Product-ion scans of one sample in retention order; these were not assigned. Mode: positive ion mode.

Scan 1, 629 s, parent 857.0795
strong (>30%): 857.0869
medium (5-30%): 854.6094 855.0878 311.2930 853.5864 854.1035 855.3322 673.0424 627.4482 812.3200

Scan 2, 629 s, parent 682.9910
strong (>30%): 682.9902 680.7023 680.9684 681.4567 680.4861
medium (5-30%): 680.4542 681.2055 680.5490 554.8773 679.9752

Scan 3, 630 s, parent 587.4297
strong (>30%): 587.4325
weak (<5%): 241.2511 137.0580 563.3817 585.3635 576.4292 184.8804 273.0665 107.9680 584.3391

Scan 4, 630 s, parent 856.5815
strong (>30%): 856.5828
medium (5-30%): 854.1060 769.0723 771.0414 853.1000 583.8922 811.5369 139.1127 776.5981 853.5507

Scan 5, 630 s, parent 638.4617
strong (>30%): 638.4691
medium (5-30%): 197.0783 357.2781 635.3559 79.0530 575.2905 166.0628 217.1013 369.2162 467.9884

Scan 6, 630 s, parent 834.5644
strong (>30%): 834.5684
medium (5-30%): 830.6180 831.3513 311.2906 793.2928 832.0916 438.3206 831.6183 794.3032 831.0833

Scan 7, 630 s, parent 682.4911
strong (>30%): 682.4903 680.7197 680.4587 680.9668
medium (5-30%): 680.7952 679.5098 680.0057 366.2135 643.4629 680.5236
